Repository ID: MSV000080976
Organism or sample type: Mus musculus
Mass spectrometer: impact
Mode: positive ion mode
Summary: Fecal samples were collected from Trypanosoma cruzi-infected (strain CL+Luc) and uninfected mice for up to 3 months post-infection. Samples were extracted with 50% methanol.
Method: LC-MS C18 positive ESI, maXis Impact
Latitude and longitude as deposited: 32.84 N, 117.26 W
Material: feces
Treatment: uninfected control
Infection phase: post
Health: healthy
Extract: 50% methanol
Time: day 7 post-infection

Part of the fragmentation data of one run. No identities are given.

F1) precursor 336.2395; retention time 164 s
72.0859 <12>
84.0850 <6>
86.1011 <9>
99.0979 <5>
100.0800 <48>
101.0809 <4>
107.0528 <31>
108.0564 <6>
110.0751 <8>
114.0939 <4>
120.0862 <7>
129.1055 <5>
130.0895 <6>
132.1051 <4>
136.0804 <15>
146.0628 <5>
147.1163 <5>
149.0628 <9>
156.0858 <5>
162.0598 <13>
166.0899 <4>
170.1669 <6>
171.1535 <22>
175.1239 <4>
187.1148 <4>
188.1778 <8>
189.1057 <4>
189.1811 <4>
205.1355 <4>
206.1209 <100>
207.1227 <7>
220.1357 <10>
221.1382 <6>
264.0227 <4>
282.0306 <4>
319.2033 <12>

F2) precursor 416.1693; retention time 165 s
110.0647 <6>
120.0847 <3>
127.0430 <4>
130.0915 <3>
134.0647 <3>
152.0743 <4>
156.0813 <3>
162.0587 <100>
163.0622 <12>
190.0530 <22>
191.0571 <5>
208.0626 <31>
209.0683 <7>
229.1584 <4>

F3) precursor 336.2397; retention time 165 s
70.0708 <10>
72.0866 <24>
84.0860 <13>
86.1010 <23>
99.0963 <12>
100.0804 <100>
101.0800 <9>
107.0534 <51>
110.0746 <19>
112.1175 <7>
115.0922 <8>
120.0876 <8>
128.0743 <6>
130.0910 <13>
136.0781 <21>
146.0627 <6>
147.0591 <13>
147.1161 <6>
149.0657 <10>
150.0599 <5>
158.0965 <9>
162.0583 <24>
166.0891 <12>
170.1678 <13>
171.1535 <36>
172.1557 <6>
177.0598 <7>
188.1786 <16>
206.1207 <86>
207.1223 <10>
216.0895 <6>
220.1379 <31>
221.1412 <6>
234.1298 <6>
277.1960 <6>
319.2021 <21>

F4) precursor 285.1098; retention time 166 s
70.0712 <10>
72.0866 <4>
84.0845 <5>
86.1010 <6>
110.0748 <8>
120.0842 <9>
130.0702 <3>
130.0894 <6>
134.0995 <10>
136.0794 <5>
142.1249 <7>
143.1206 <4>
144.0877 <4>
146.0888 <10>
156.0734 <20>
157.0779 <3>
158.0929 <5>
159.0954 <28>
160.0973 <4>
162.1051 <4>
171.0945 <31>
172.0924 <5>
184.0910 <7>
185.0983 <11>
186.1055 <36>
187.1099 <7>
195.1190 <3>
197.0981 <4>
199.0901 <3>
214.1011 <100>
215.1061 <14>
215.1458 <3>
232.1110 <5>
242.0931 <9>
260.1068 <16>
268.0986 <4>

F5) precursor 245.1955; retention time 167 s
72.0859 <18>
81.0737 <7>
84.0859 <39>
85.0334 <9>
86.1017 <100>
102.0959 <18>
109.1037 <7>
112.1150 <7>
113.0743 <5>
116.0744 <12>
120.0849 <56>
121.0359 <8>
121.0888 <5>
123.1198 <32>
127.0891 <5>
129.1053 <10>
130.0674 <15>
130.0914 <12>
147.1157 <13>
155.1225 <24>
158.0952 <11>
162.0578 <12>
165.0744 <8>
166.0838 <8>
175.1210 <9>
178.0784 <7>
188.0375 <7>
190.0835 <6>
202.0802 <6>
203.0912 <5>
209.0977 <9>
220.0287 <5>
237.0926 <5>

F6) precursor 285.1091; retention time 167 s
70.0705 <3>
84.0860 <8>
86.1012 <7>
110.0741 <10>
117.0724 <3>
120.0854 <5>
129.1056 <3>
130.0718 <8>
134.1004 <15>
142.1264 <5>
146.0882 <7>
147.1176 <4>
151.0500 <3>
156.0715 <27>
157.0775 <6>
158.0962 <3>
159.0956 <32>
160.0987 <5>
171.0944 <45>
172.0993 <4>
184.0887 <3>
185.0976 <11>
186.1058 <41>
187.1086 <5>
190.0906 <3>
197.1010 <5>
199.0893 <4>
214.1009 <100>
215.1058 <17>
232.1105 <8>
242.0938 <12>
260.1053 <19>
261.1075 <4>
268.0971 <4>

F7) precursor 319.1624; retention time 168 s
84.0866 <6>
86.1014 <8>
111.0588 <4>
116.0749 <3>
120.0843 <6>
127.0782 <4>
129.1060 <4>
130.0668 <4>
132.0490 <5>
136.0798 <4>
150.0585 <7>
151.0645 <4>
151.1268 <22>
159.0958 <6>
170.0652 <3>
175.1225 <4>
187.0907 <6>
188.0751 <7>
202.1033 <3>
203.0802 <4>
211.0894 <9>
230.0951 <4>
231.0797 <33>
232.0827 <3>
233.1414 <9>
235.1846 <9>
259.1222 <46>
260.1198 <4>
276.2105 <7>
277.1324 <100>
278.1353 <11>
278.2253 <20>
280.2061 <6>
284.1181 <14>
302.1273 <37>
303.1375 <5>

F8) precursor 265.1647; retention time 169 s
70.0699 <10>
72.0861 <12>
84.0825 <3>
86.1011 <8>
91.0575 <3>
103.0586 <11>
105.0739 <4>
110.0748 <11>
116.0750 <16>
117.0369 <14>
117.0758 <3>
120.0847 <100>
121.0868 <8>
122.0705 <3>
130.0705 <6>
132.0820 <4>
134.1001 <4>
136.0875 <3>
137.0655 <6>
145.0328 <49>
147.0477 <4>
148.0448 <5>
149.0636 <12>
158.0644 <4>
162.0566 <3>
166.0958 <7>
170.0614 <6>
175.1228 <5>
177.0588 <51>
178.0647 <3>
191.0834 <4>
203.0504 <9>
205.0751 <3>
221.0590 <27>
247.0756 <9>
248.0762 <6>

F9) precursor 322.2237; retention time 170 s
84.0864 <9>
86.1015 <8>
110.0743 <11>
120.0848 <7>
129.1075 <5>
130.0905 <4>
136.0798 <4>
137.0654 <4>
147.1145 <5>
151.1268 <100>
152.1302 <11>
162.0600 <7>
188.0739 <5>
206.1208 <7>
219.1881 <7>
232.0847 <8>
233.1653 <6>
234.2011 <12>
235.1843 <28>
236.1881 <6>
236.2173 <10>
260.1268 <9>
276.2095 <29>
277.1327 <7>
278.1344 <25>
278.2258 <100>
279.1393 <6>
279.2304 <12>
280.1703 <6>
280.2055 <38>
281.2088 <6>
285.1190 <6>
302.1228 <4>
303.1284 <11>
320.1595 <4>
320.1989 <13>

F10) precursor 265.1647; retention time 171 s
70.0707 <5>
72.0861 <7>
103.0586 <14>
116.0745 <22>
117.0384 <8>
120.0846 <100>
121.0879 <11>
145.0317 <33>
146.0342 <3>
149.0645 <10>
177.0591 <37>
178.0617 <5>
203.0496 <4>
221.0602 <8>
247.0724 <4>

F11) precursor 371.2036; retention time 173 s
70.0706 <19>
72.0857 <21>
84.0505 <12>
84.0863 <15>
86.0999 <13>
87.0591 <17>
110.0756 <22>
113.0760 <7>
114.0953 <34>
116.0742 <35>
120.0843 <47>
129.1062 <20>
130.0930 <16>
136.0768 <20>
141.1077 <9>
142.0866 <8>
147.0483 <7>
147.1145 <11>
158.0956 <6>
159.0810 <7>
159.0954 <11>
171.0805 <24>
175.1224 <18>
176.0920 <6>
179.0911 <6>
183.1191 <12>
185.0955 <13>
195.0799 <12>
196.0636 <100>
204.1354 <8>
208.1004 <6>
213.0896 <14>
237.1228 <8>
244.1677 <7>
324.1935 <25>
371.2020 <8>

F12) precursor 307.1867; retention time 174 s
70.0706 <100>
72.0857 <8>
84.0497 <12>
84.0846 <13>
86.1010 <54>
102.0602 <8>
110.0747 <35>
112.0916 <93>
116.0733 <9>
120.0835 <9>
128.0723 <13>
129.1058 <8>
130.0694 <19>
130.0919 <9>
136.0804 <9>
137.0640 <35>
137.1113 <24>
146.0646 <16>
156.0850 <15>
158.0635 <9>
158.0945 <12>
170.1018 <62>
175.1242 <33>
201.1282 <9>
203.0335 <12>
205.1751 <13>
215.1362 <11>
220.1839 <24>
221.1687 <29>
222.1992 <9>
245.1299 <11>
262.1501 <9>
262.1941 <8>
264.2096 <56>
266.1883 <28>
267.1093 <9>

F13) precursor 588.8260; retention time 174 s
72.0863 <19>
102.0594 <13>
116.0753 <10>
126.0587 <11>
129.1061 <10>
147.1152 <11>
183.1161 <18>
194.1224 <10>
195.1175 <11>
201.1271 <83>
202.0881 <9>
212.1340 <19>
213.1254 <30>
214.1296 <8>
229.1209 <100>
230.1424 <40>
231.1431 <11>
248.1602 <29>
249.1576 <11>
261.1620 <14>
285.1198 <9>
291.1750 <8>
292.1761 <9>
309.1819 <25>
310.1813 <41>
311.1813 <15>
328.1936 <9>
337.1815 <8>
355.1838 <10>
501.2729 <9>
531.2824 <10>
532.2880 <9>
549.2939 <13>
550.2978 <17>
568.3102 <10>
586.3174 <10>

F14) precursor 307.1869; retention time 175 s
70.0702 <100>
86.1001 <23>
107.0522 <6>
110.0754 <26>
112.0912 <71>
116.0751 <7>
120.0846 <8>
121.0688 <7>
128.0749 <15>
129.1057 <7>
130.0692 <14>
136.0792 <8>
136.1134 <8>
137.0628 <27>
144.0853 <7>
146.0297 <11>
147.1161 <5>
156.0850 <8>
158.0968 <8>
159.0945 <6>
170.1010 <21>
175.1227 <20>
176.0877 <9>
178.0658 <6>
179.0742 <6>
182.0954 <6>
203.0374 <12>
205.1744 <6>
215.1445 <8>
221.0504 <13>
221.1089 <6>
221.1700 <13>
262.1942 <8>
264.2087 <13>
305.1565 <7>
307.1833 <22>

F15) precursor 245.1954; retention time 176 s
69.0759 <5>
70.0694 <4>
84.0856 <17>
86.1010 <100>
91.0582 <5>
102.0959 <8>
110.0735 <4>
119.0922 <5>
120.0857 <15>
130.0695 <5>
130.0927 <4>
132.1034 <6>
141.1049 <5>
144.1054 <4>
155.1227 <7>
169.1289 <4>
175.1268 <4>
191.0743 <4>

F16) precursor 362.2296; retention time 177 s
72.0872 <3>
81.0758 <4>
84.0492 <4>
84.0856 <5>
85.0328 <63>
86.1018 <9>
93.0749 <4>
95.0899 <68>
96.0941 <4>
102.0599 <6>
109.1049 <23>
110.0743 <5>
121.1051 <5>
127.0793 <5>
136.0791 <5>
137.1001 <78>
138.1016 <8>
139.0795 <34>
141.0943 <6>
144.1057 <22>
147.1175 <4>
155.1105 <29>
156.1039 <5>
165.0950 <100>
166.0989 <9>
183.1065 <29>
185.0844 <4>
187.1453 <7>
197.0841 <13>
201.1214 <17>
229.1109 <14>
239.1306 <87>
240.1350 <9>
267.1255 <5>
285.1335 <6>
288.1833 <12>

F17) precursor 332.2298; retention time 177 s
72.0866 <9>
74.0649 <6>
84.0496 <9>
84.0850 <5>
86.1014 <14>
101.0755 <11>
105.0612 <24>
110.0757 <14>
110.0993 <5>
118.0689 <5>
120.0845 <13>
128.1115 <26>
129.1069 <13>
132.0482 <98>
133.0529 <16>
136.0804 <6>
137.0540 <5>
144.0849 <5>
146.0641 <17>
147.1169 <6>
155.1220 <6>
156.0802 <5>
159.0951 <6>
167.0740 <15>
170.0631 <7>
173.1318 <100>
174.1353 <10>
175.1243 <5>
187.1492 <5>
188.0733 <32>
209.0906 <5>
216.1142 <9>
244.1111 <46>
245.1147 <5>
313.0970 <8>
330.1223 <46>

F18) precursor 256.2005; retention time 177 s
70.0694 <4>
84.0846 <7>
91.0580 <4>
96.0844 <7>
108.0867 <4>
120.0841 <9>
124.1160 <3>
130.0898 <3>
137.0650 <5>
148.1166 <3>
180.1421 <4>
192.1795 <3>
199.0760 <3>
220.1727 <61>
221.1744 <5>
237.1065 <4>
238.1832 <100>
239.1849 <10>

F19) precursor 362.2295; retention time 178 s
85.0330 <62>
86.0365 <5>
86.1012 <4>
95.0900 <68>
109.1051 <32>
110.0745 <4>
119.0897 <4>
120.0837 <3>
121.1045 <3>
123.0824 <3>
127.0798 <9>
137.1003 <79>
138.1035 <7>
139.0790 <36>
141.0952 <5>
144.1061 <23>
147.0852 <8>
155.1112 <30>
165.0948 <100>
166.0973 <10>
183.1059 <22>
185.0844 <6>
187.1486 <7>
197.0850 <22>
201.1154 <14>
229.1108 <14>
230.1136 <3>
239.1311 <89>
240.1345 <8>
267.1249 <8>
285.1343 <7>
288.1840 <9>
316.2119 <4>

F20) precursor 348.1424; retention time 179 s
70.0700 <12>
84.0869 <8>
86.1006 <18>
105.0613 <12>
107.0536 <8>
110.0738 <10>
120.0841 <11>
129.1063 <12>
130.0909 <12>
132.0479 <60>
133.0537 <11>
136.0786 <9>
141.1068 <6>
142.0918 <10>
143.1207 <7>
147.1175 <8>
150.0588 <6>
155.0851 <6>
156.0824 <9>
159.0957 <13>
187.1112 <22>
188.0950 <6>
195.0953 <7>
206.1214 <8>
211.0903 <7>
216.1174 <9>
244.1118 <41>
245.1087 <6>
248.1427 <10>
263.1418 <15>
283.1106 <8>
311.1069 <7>
313.0939 <7>
329.1189 <8>
330.1227 <100>
331.1289 <17>

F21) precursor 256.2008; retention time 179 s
70.0731 <4>
84.0858 <12>
91.0592 <4>
94.0697 <5>
96.0853 <4>
107.0798 <4>
110.0759 <10>
110.1000 <9>
112.1184 <3>
119.0922 <4>
120.0837 <9>
121.1069 <4>
122.0751 <4>
130.0907 <6>
135.0898 <3>
137.0635 <7>
143.1197 <5>
147.0950 <3>
149.1285 <4>
154.1279 <4>
172.0802 <3>
180.1441 <4>
192.1785 <4>
198.1075 <3>
199.0798 <7>
202.1638 <3>
218.1574 <3>
220.1722 <54>
221.1735 <7>
225.0581 <13>
237.1006 <5>
237.1262 <3>
238.1832 <100>
239.0652 <4>
239.1855 <6>

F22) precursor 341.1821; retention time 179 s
70.0712 <8>
84.0858 <21>
86.1008 <22>
102.0579 <7>
108.0484 <82>
110.0760 <26>
116.0744 <17>
120.0467 <6>
120.0848 <19>
122.0652 <25>
126.0577 <26>
129.1053 <12>
130.0904 <13>
136.0796 <20>
137.0644 <11>
138.0593 <43>
147.1170 <12>
148.0426 <15>
156.0806 <8>
159.0930 <10>
162.0588 <100>
163.0626 <7>
166.0533 <69>
170.1205 <10>
175.1257 <13>
177.0597 <7>
183.1179 <6>
188.0878 <14>
203.1072 <6>
204.0674 <6>
215.1391 <8>
251.1427 <15>
296.1622 <10>
297.1470 <58>
298.1217 <6>
322.1418 <26>

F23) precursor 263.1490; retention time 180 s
70.0708 <6>
84.0858 <4>
103.0583 <11>
116.0746 <21>
120.0847 <100>
121.0885 <7>
130.0695 <4>
234.1275 <3>

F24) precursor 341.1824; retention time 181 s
70.0717 <9>
84.0493 <9>
84.0859 <11>
86.0999 <15>
108.0487 <16>
110.0766 <22>
120.0842 <25>
126.0594 <15>
129.1090 <7>
130.0918 <10>
136.0802 <16>
137.0632 <17>
138.0600 <12>
147.1147 <12>
158.0959 <7>
162.0587 <74>
162.1055 <34>
163.0620 <7>
166.0515 <23>
177.0605 <9>
188.0846 <63>
189.0873 <7>
232.0286 <12>
246.0476 <35>
247.0544 <24>
258.0445 <16>
263.0476 <10>
278.1510 <13>
291.0273 <20>
294.0516 <24>
296.1627 <22>
297.1454 <18>
306.0493 <29>
322.1414 <100>
323.1462 <27>
339.1703 <14>

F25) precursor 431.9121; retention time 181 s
70.0698 <20>
72.0861 <15>
86.1013 <100>
102.0603 <23>
110.0747 <21>
120.0844 <26>
129.1049 <19>
131.0856 <17>
132.1082 <22>
134.0625 <38>
136.0795 <26>
147.1164 <20>
151.0883 <27>
153.0699 <15>
155.0854 <23>
157.1378 <18>
162.0587 <22>
173.1337 <15>
175.0894 <22>
177.0665 <25>
177.1065 <30>
179.0840 <25>
180.0704 <33>
195.0793 <45>
201.1259 <28>
203.0851 <17>
221.0947 <67>
225.0853 <15>
239.1064 <31>
257.1161 <39>
267.1015 <25>
289.1411 <78>
299.1246 <16>
317.1367 <24>
342.1706 <42>
374.1942 <35>

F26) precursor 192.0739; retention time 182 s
118.0685 <5>
128.0534 <43>
129.0555 <4>
132.0481 <16>
146.0637 <100>
147.0667 <8>

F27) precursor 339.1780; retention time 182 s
70.0702 <15>
84.0862 <11>
86.1003 <18>
100.0791 <8>
110.0751 <16>
112.0914 <17>
120.0839 <21>
129.1074 <8>
137.0637 <18>
146.0634 <8>
146.0990 <8>
162.0592 <10>
162.1055 <35>
167.0750 <8>
175.1233 <11>
188.0836 <58>
189.0903 <8>
215.0399 <10>
232.0338 <18>
234.1269 <14>
243.0794 <13>
246.0471 <51>
247.0558 <40>
248.0612 <7>
258.0470 <38>
259.0860 <8>
263.0397 <7>
278.1536 <12>
279.0267 <15>
290.0211 <8>
291.0255 <28>
294.0497 <35>
296.1659 <30>
306.0480 <44>
322.1425 <100>
323.1432 <14>

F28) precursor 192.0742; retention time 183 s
118.0690 <5>
128.0533 <49>
129.0536 <5>
132.0481 <20>
146.0637 <100>
147.0670 <6>

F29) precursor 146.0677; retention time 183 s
91.0590 <18>
95.0549 <3>
101.0426 <3>
105.0484 <7>
117.0621 <10>
118.0693 <6>
128.0531 <100>
129.0506 <31>
130.0475 <6>
146.0637 <40>

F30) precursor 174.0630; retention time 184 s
91.0598 <11>
104.0537 <12>
105.0496 <7>
117.0624 <8>
118.0675 <9>
127.0023 <4>
128.0533 <100>
129.0530 <19>
130.0497 <3>
132.0478 <34>
133.0529 <5>
146.0401 <3>
146.0636 <83>
147.0663 <7>

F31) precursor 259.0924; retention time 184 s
84.0854 <4>
91.0588 <3>
110.0746 <3>
116.0546 <4>
116.0742 <6>
120.0845 <23>
128.0535 <4>
130.0707 <4>
131.0649 <6>
133.0793 <6>
143.0615 <4>
146.0640 <6>
158.0768 <10>
170.0738 <28>
171.0764 <3>
188.0848 <100>
189.0878 <9>
198.0701 <3>
206.0949 <5>
214.0645 <72>
215.0643 <14>
216.0784 <9>
231.0906 <4>
232.0747 <85>
233.0774 <7>
238.0415 <3>
241.0760 <4>

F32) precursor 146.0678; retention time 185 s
75.0273 <3>
91.0587 <18>
101.0428 <5>
105.0490 <8>
117.0613 <9>
118.0689 <5>
128.0532 <100>
129.0501 <28>
130.0464 <5>

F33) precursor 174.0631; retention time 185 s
91.0575 <7>
104.0540 <15>
105.0476 <10>
117.0624 <5>
118.0683 <5>
128.0531 <100>
129.0520 <13>
132.0484 <33>
133.0506 <4>
146.0635 <81>
147.0669 <7>

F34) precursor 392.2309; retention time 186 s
70.0705 <16>
72.0878 <3>
84.0516 <4>
84.0857 <4>
86.1018 <24>
110.0750 <6>
120.0850 <5>
129.1066 <5>
130.0907 <3>
132.1068 <3>
136.0796 <11>
146.0623 <5>
167.0843 <6>
175.0881 <3>
175.1182 <3>
182.0843 <4>
183.1519 <7>
185.1670 <10>
211.1460 <3>
216.0883 <7>
233.1333 <4>
241.1446 <3>
249.1397 <4>
279.1360 <100>
280.1390 <15>
300.1104 <5>
301.1231 <3>

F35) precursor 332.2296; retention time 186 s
72.0860 <44>
74.0650 <30>
84.0491 <12>
84.0854 <15>
86.1015 <100>
101.0743 <10>
110.0724 <28>
116.0739 <17>
120.0852 <27>
123.0475 <74>
128.0732 <11>
128.1105 <43>
132.1052 <67>
136.0801 <22>
137.0648 <12>
138.0971 <13>
143.1221 <46>
149.0616 <20>
158.0958 <22>
160.0543 <10>
161.0620 <15>
163.0778 <14>
169.1391 <15>
173.1320 <89>
175.0773 <42>
175.1215 <42>
185.1714 <26>
187.1465 <46>
201.1265 <14>
215.1419 <25>
233.1523 <93>
254.1188 <14>
259.1392 <15>
266.0391 <10>
276.1693 <13>
297.1135 <11>

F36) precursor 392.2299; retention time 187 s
70.0703 <6>
86.1017 <3>
110.0761 <3>
120.0860 <3>
136.0806 <4>
204.0922 <7>
216.0910 <100>
217.0945 <8>
230.1070 <12>
240.0913 <37>
241.0949 <6>
246.1013 <11>
258.0993 <4>
268.0833 <5>
272.1181 <6>
279.1365 <16>
300.1112 <59>
301.1141 <10>
361.1234 <3>

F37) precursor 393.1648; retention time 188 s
86.1009 <4>
204.0916 <8>
216.0911 <100>
217.0943 <13>
218.1045 <4>
230.1062 <11>
240.0914 <47>
241.0959 <9>
246.1015 <11>
258.1015 <4>
268.0849 <6>
272.1179 <6>
279.1374 <4>
300.1117 <60>
301.1165 <9>
361.1269 <4>

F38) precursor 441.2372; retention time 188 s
86.1004 <6>
91.0595 <5>
110.0745 <5>
120.0850 <47>
121.0891 <6>
129.1057 <4>
130.0693 <5>
132.0862 <9>
144.0845 <6>
162.0949 <8>
164.1094 <6>
171.0823 <9>
177.0571 <4>
198.0950 <43>
199.0968 <7>
202.0895 <8>
210.1161 <12>
212.1323 <8>
228.1051 <13>
230.1214 <16>
246.1160 <19>
248.1281 <4>
258.1375 <5>
264.1263 <59>
265.1292 <7>
279.1743 <10>
291.1718 <5>
311.1786 <19>
357.1836 <100>
358.1862 <27>
359.1968 <8>
369.1795 <4>
387.1950 <15>
405.2064 <28>
406.2081 <9>
423.2148 <7>

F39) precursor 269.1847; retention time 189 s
81.0750 <9>
86.1020 <12>
91.0578 <10>
93.0754 <8>
95.0899 <8>
103.0581 <28>
105.0739 <7>
109.1051 <6>
110.0764 <17>
119.0891 <12>
120.0847 <100>
121.0159 <7>
121.0929 <8>
123.1218 <6>
130.0912 <12>
131.0935 <6>
133.1031 <16>
136.0841 <10>
137.0633 <88>
138.0675 <12>
144.0831 <10>
145.1035 <10>
147.1145 <8>
149.0061 <8>
158.0944 <7>
159.0923 <7>
159.1248 <8>
175.1211 <33>
179.0773 <6>
179.1097 <6>
181.0536 <9>
202.0626 <7>
221.1045 <8>
233.1638 <8>
257.1615 <11>
267.1191 <14>

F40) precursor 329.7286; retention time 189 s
70.0707 <16>
72.0852 <8>
74.0636 <4>
84.0847 <6>
86.1016 <29>
110.0751 <5>
116.0737 <6>
119.0534 <6>
120.0858 <12>
130.0690 <4>
130.0909 <5>
134.0498 <21>
136.0789 <9>
143.1218 <20>
147.1168 <5>
156.0822 <5>
158.0944 <8>
165.0256 <15>
169.1365 <14>
170.0654 <5>
173.1322 <5>
175.1227 <7>
182.0534 <100>
183.0553 <15>
184.0478 <5>
185.1700 <9>
208.0316 <74>
209.0344 <16>
210.0271 <7>
215.1185 <4>
223.1603 <4>
229.1577 <5>
231.1710 <4>
249.1048 <4>
259.1440 <4>
268.1326 <6>
